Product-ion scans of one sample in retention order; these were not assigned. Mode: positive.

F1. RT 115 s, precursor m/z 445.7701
Major (above 30% of base peak)	114.061; 168.101; 232.092; 263.081; 273.082; 301.161; 305.156; 318.152; 375.200; 391.189
Moderate (10-30%)	114.088; 118.998; 122.074; 152.065; 163.031; 208.111; 214.108; 227.119; 251.084; 259.083; 261.130; 302.167; 322.154; 347.174; 388.151; 419.218; 435.218; 444.257

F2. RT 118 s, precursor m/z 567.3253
Major (above 30% of base peak)	111.043; 129.100; 133.066; 133.089; 135.083; 145.050; 155.072; 161.131; 169.130; 173.076; 207.055; 261.128; 288.157; 305.158; 331.171; 349.182; 386.120; 393.207; 429.971; 437.231; 457.211; 481.259; 523.148; 535.763; 536.260; 536.787; 564.306; 565.773

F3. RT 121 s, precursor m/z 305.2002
Major (above 30% of base peak)	180.103
Moderate (10-30%)	108.080; 120.079; 121.089; 124.076; 138.092; 245.166
Minor (below 10%)	150.090; 162.089; 166.083; 167.091; 181.106; 246.166

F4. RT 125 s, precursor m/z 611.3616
Major (above 30% of base peak)	345.181; 470.266; 471.269; 486.262
Moderate (10-30%)	346.185; 487.264; 608.819
Minor (below 10%)	124.074; 133.087; 142.089; 166.086; 180.101; 199.101; 217.106; 261.133; 344.172; 347.181; 349.188; 437.237; 438.239; 472.273; 486.135; 488.261; 567.357; 593.327; 608.322; 609.328

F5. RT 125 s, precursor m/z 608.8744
Major (above 30% of base peak)	345.183; 470.265; 486.260
Moderate (10-30%)	133.084; 349.181; 393.212; 471.255; 487.274
Minor (below 10%)	111.045; 126.093; 166.085; 177.113; 180.103; 230.069; 251.083; 261.132; 283.118; 305.149; 346.184; 437.239; 438.241; 459.144; 468.249; 481.263; 586.302

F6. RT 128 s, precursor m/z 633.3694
Major (above 30% of base peak)	111.044; 131.071; 133.086; 137.058; 151.038; 177.111; 199.093; 217.102; 251.115; 261.134; 277.091; 287.156; 305.154; 343.168; 344.171; 349.183; 353.092; 393.209; 437.228; 481.257; 525.286; 565.281; 622.031; 630.319; 630.844; 631.828
Moderate (10-30%)	87.041; 181.049

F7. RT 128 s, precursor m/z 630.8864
Major (above 30% of base peak)	133.083; 137.057; 207.063; 261.127; 305.160; 349.187; 393.208; 437.232; 481.259; 609.313
Moderate (10-30%)	127.033; 129.103; 147.048; 177.114; 244.058; 262.134; 301.119; 314.100; 350.186; 351.158; 375.206; 433.214; 457.064; 498.178; 517.236; 525.286; 536.277; 591.303

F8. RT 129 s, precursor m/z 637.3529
Major (above 30% of base peak)	343.166; 344.173
Moderate (10-30%)	345.176; 469.257; 512.239
Minor (below 10%)	470.261

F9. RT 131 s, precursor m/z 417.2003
Major (above 30% of base peak)	107.048; 188.071
Moderate (10-30%)	130.065; 146.060; 189.074; 234.092; 294.113
Minor (below 10%)	108.052; 144.080; 200.071; 295.117

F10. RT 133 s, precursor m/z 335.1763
Major (above 30% of base peak)	229.133; 241.096; 257.129
Moderate (10-30%)	212.106; 213.104; 226.071; 240.093; 242.107; 243.112; 255.112; 258.132; 285.123
Minor (below 10%)	122.057; 173.073; 185.107; 198.076; 210.091; 214.103; 214.124; 227.073; 227.117; 229.098; 230.120; 230.138; 283.111; 284.115

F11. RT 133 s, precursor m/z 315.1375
Major (above 30% of base peak)	107.048; 123.043; 133.065; 145.064; 149.059
Moderate (10-30%)	105.069; 134.067; 161.060; 264.078; 279.100
Minor (below 10%)	103.052; 106.072; 108.052; 119.047; 121.063; 124.049; 137.059; 146.065; 155.061; 163.036; 165.056; 175.076; 177.056; 203.077; 209.098; 236.082; 251.111; 261.089

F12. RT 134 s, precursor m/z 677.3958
Major (above 30% of base peak)	133.086; 177.109; 217.107; 243.122; 349.182; 393.210; 437.238; 525.287; 674.352; 674.848
Moderate (10-30%)	89.060; 119.050; 133.066; 155.065; 209.061; 236.127; 261.128; 262.135; 269.084; 305.154; 337.205; 365.132; 366.139; 481.258; 483.262; 569.306; 675.282; 675.343

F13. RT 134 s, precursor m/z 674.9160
Major (above 30% of base peak)	89.058; 133.086; 177.111; 236.131; 261.132; 305.159; 393.208; 437.237; 481.258; 525.286; 569.317
Moderate (10-30%)	91.055; 155.070; 173.080; 177.051; 205.086; 217.099; 247.094; 255.118; 321.124; 349.193; 375.199; 438.237; 613.348; 622.006; 653.329; 671.412; 672.281

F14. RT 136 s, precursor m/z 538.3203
Major (above 30% of base peak)	120.079; 130.100; 133.089; 137.058; 161.059; 175.076; 177.104; 179.121; 191.144; 196.109; 227.115; 237.113; 251.083; 283.165; 295.087; 339.088; 355.061; 431.102; 525.218; 536.286; 536.774
Moderate (10-30%)	84.081; 169.072; 173.126; 231.175; 247.140; 386.183; 491.138

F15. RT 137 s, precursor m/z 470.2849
Major (above 30% of base peak)	345.180
Moderate (10-30%)	166.086; 180.107; 285.158; 346.182
Minor (below 10%)	107.047; 126.092; 131.050; 133.060; 152.065; 161.070; 178.087; 187.147; 207.055; 217.106; 257.142; 265.120; 271.102; 272.145; 299.207; 303.171; 317.158; 327.181; 330.150; 344.174; 346.129; 367.141; 388.778

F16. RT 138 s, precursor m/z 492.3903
Major (above 30% of base peak)	474.358
Moderate (10-30%)	128.070; 475.363
Minor (below 10%)	476.365

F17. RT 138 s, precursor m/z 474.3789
Major (above 30% of base peak)	128.069; 161.132; 167.090; 180.107; 299.237; 346.180; 347.182; 437.233; 456.352; 471.263
Moderate (10-30%)	109.101; 119.075; 121.102; 129.072; 140.105; 146.058; 156.103; 159.094; 177.112; 197.136; 218.078; 260.078; 268.084; 281.219; 345.183; 349.180; 393.216; 399.057

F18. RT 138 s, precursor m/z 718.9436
Major (above 30% of base peak)	133.085; 137.053; 177.111; 261.127; 349.182; 393.213; 437.233; 481.267; 525.287; 569.322
Moderate (10-30%)	87.041; 120.081; 129.051; 129.099; 136.077; 149.056; 186.119; 221.136; 287.147; 343.088; 355.116; 377.101; 438.242; 463.243; 481.224; 526.294; 613.344; 657.380

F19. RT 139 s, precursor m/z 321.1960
Major (above 30% of base peak)	108.080; 136.075; 150.091; 168.102
Moderate (10-30%)	126.092; 151.093; 169.106; 178.087; 196.096
Minor (below 10%)	109.085; 134.095; 137.079; 233.165; 261.158; 275.175; 285.161

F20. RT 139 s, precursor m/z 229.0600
Major (above 30% of base peak)	128.061; 157.064; 185.059
Moderate (10-30%)	129.069; 139.053; 158.069; 184.052
Minor (below 10%)	103.054; 131.049; 155.058; 168.058; 173.059; 186.063

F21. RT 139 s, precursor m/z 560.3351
Major (above 30% of base peak)	126.092; 133.084; 177.114; 180.101; 229.051; 309.196; 323.024; 444.525; 558.384
Moderate (10-30%)	120.080; 121.065; 139.049; 209.116; 221.145; 230.060; 277.098; 287.987; 293.189; 323.001; 324.023; 331.175; 353.201; 377.136; 389.100; 399.007; 407.102; 433.516; 557.321

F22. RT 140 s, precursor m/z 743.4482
Major (above 30% of base peak)	89.058; 133.085; 177.113
Moderate (10-30%)	111.039; 155.071; 175.094; 178.114; 180.101; 199.095; 229.049; 239.152; 269.135; 305.154; 349.182; 393.209; 481.262; 525.278; 526.297; 740.397; 741.911
Minor (below 10%)	137.060; 233.122; 261.129; 283.168; 294.089; 419.227; 437.236; 613.340

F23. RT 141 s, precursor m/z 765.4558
Major (above 30% of base peak)	89.057; 95.048; 133.064; 151.038; 155.073; 177.111; 181.053; 181.082; 187.109; 195.127; 199.081; 207.059; 229.053; 244.128; 305.159; 327.158; 349.188; 355.101; 393.220; 437.244; 525.293; 569.308; 571.311; 622.031; 741.405; 762.405; 762.905; 763.407

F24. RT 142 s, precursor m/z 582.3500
Major (above 30% of base peak)	133.084; 177.112; 579.404; 580.404
Moderate (10-30%)	89.057; 129.103; 134.089; 180.099; 188.103; 199.098; 251.083; 255.210; 256.214; 283.172; 463.248; 558.010; 569.321; 578.411; 579.321; 579.822
Minor (below 10%)	144.073; 243.119; 250.985; 402.053

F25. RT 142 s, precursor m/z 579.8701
Major (above 30% of base peak)	161.132; 255.211; 560.397
Moderate (10-30%)	89.060; 133.086; 147.117; 177.114; 256.212; 277.099; 435.276; 561.399
Minor (below 10%)	96.084; 114.094; 117.090; 121.062; 124.113; 126.126; 127.036; 147.044; 171.118; 173.135; 221.140; 273.220; 436.268; 562.409; 576.391; 577.343; 577.382

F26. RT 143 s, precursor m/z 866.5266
Major (above 30% of base peak)	253.195; 850.482

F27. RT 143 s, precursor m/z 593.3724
Major (above 30% of base peak)	133.085; 177.111; 285.076
Moderate (10-30%)	89.057; 131.071; 134.092; 178.115; 221.136; 283.176; 316.118; 419.223; 533.184
Minor (below 10%)	144.077; 286.086; 287.143; 317.120; 347.184; 375.204; 391.195; 441.199; 466.232; 468.166; 525.279; 534.192; 551.304; 563.324; 567.294; 591.320

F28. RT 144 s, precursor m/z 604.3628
Major (above 30% of base peak)	133.085; 177.112; 601.332; 601.828
Moderate (10-30%)	89.061; 134.085; 144.078; 166.090; 180.100; 188.105; 189.053; 196.085; 199.093; 221.135; 337.206; 339.218; 375.189; 464.206; 479.247; 551.315; 568.302; 595.321; 602.314

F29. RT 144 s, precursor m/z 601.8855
Major (above 30% of base peak)	89.060; 133.085; 177.113; 283.171
Moderate (10-30%)	131.069; 144.079; 146.060; 151.038; 166.092; 188.111; 199.093; 221.138; 262.119; 275.092; 277.004; 398.345; 399.344; 479.248; 600.245
Minor (below 10%)	167.093; 241.091; 353.220

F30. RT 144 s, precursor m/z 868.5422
Major (above 30% of base peak)	866.488

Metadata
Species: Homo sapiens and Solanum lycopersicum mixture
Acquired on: maXis
This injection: extract: 70/30 methanol/water, SPE Oasis HLB; serum percent: 0; material: mixture of human serum (NIST SRM 1950), human fecal extracts and tomato seedling extract
Study: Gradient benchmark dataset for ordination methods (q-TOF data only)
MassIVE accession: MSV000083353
